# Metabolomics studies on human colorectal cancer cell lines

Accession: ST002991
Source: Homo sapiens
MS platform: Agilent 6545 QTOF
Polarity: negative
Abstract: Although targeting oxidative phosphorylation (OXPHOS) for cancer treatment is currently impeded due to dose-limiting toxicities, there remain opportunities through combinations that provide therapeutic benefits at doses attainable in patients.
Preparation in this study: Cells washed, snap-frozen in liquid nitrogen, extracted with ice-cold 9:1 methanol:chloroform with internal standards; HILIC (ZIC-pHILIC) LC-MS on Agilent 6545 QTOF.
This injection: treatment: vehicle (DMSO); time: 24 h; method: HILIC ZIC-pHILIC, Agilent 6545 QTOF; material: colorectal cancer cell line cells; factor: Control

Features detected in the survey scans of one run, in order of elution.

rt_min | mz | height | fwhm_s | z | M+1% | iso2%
2.08 | 342.048 | 8.4e3 | 5 | - | - | -
2.08 | 190.998 | 5.4e3 | 7 | - | - | -
2.08 | 537.102 | 2.8e3 | 8 | - | - | -
2.09 | 298.035 | 1.1e4 | 6 | - | - | -
2.09 | 224.020 | 1.0e4 | 11 | - | - | -
2.09 | 325.046 | 1.0e4 | 5 | - | - | -
2.09 | 835.156 | 1.0e4 | 5 | - | - | -
2.09 | 538.091 | 1.0e4 | 7 | 1 | 50 | -
2.09 | 206.009 | 1.0e4 | 6 | - | - | -
2.09 | 508.561 | 9.7e3 | 5 | - | - | -
2.09 | 251.032 | 9.4e3 | 11 | - | - | -
2.09 | 138.033 | 9.1e3 | 8 | - | - | -
2.09 | 408.082 | 8.7e3 | 7 | - | - | -
2.09 | 233.039 | 8.7e3 | 11 | - | - | -
2.09 | 238.051 | 8.7e3 | 8 | - | - | -
2.09 | 282.043 | 7.8e3 | 6 | - | - | -
2.09 | 687.122 | 7.7e3 | 7 | - | - | -
2.09 | 653.080 | 7.7e3 | 8 | - | - | -
2.09 | 721.159 | 7.6e3 | 7 | - | - | -
2.09 | 669.111 | 7.5e3 | 7 | - | - | -
2.09 | 725.611 | 7.2e3 | 3 | - | - | -
2.09 | 298.056 | 6.8e3 | 5 | - | - | -
2.09 | 164.051 | 6.4e3 | 15 | - | - | -
2.09 | 816.157 | 6.0e3 | 11 | - | - | -
2.09 | 670.103 | 5.8e3 | 9 | - | - | -
2.09 | 199.088 | 5.7e3 | 5 | - | - | -
2.09 | 121.030 | 5.6e3 | 8 | - | - | -
2.09 | 346.118 | 5.6e3 | 10 | - | - | -
2.09 | 483.404 | 5.5e3 | 3 | - | - | -
2.09 | 376.031 | 5.4e3 | 8 | - | - | -
2.09 | 208.042 | 5.3e3 | 11 | - | - | -
2.09 | 633.090 | 5.3e3 | 7 | - | - | -
2.09 | 484.091 | 5.0e3 | 4 | - | - | -
2.09 | 335.044 | 4.9e3 | 7 | - | - | -
2.09 | 553.577 | 4.6e3 | 3 | - | - | -
2.09 | 147.009 | 4.4e3 | 8 | - | - | -
2.09 | 121.044 | 3.2e3 | 11 | - | - | -
2.09 | 563.084 | 3.1e3 | 9 | - | - | -
2.09 | 1007.001 | 3.1e3 | 28 | - | - | -
2.09 | 544.093 | 2.5e3 | 7 | - | - | -
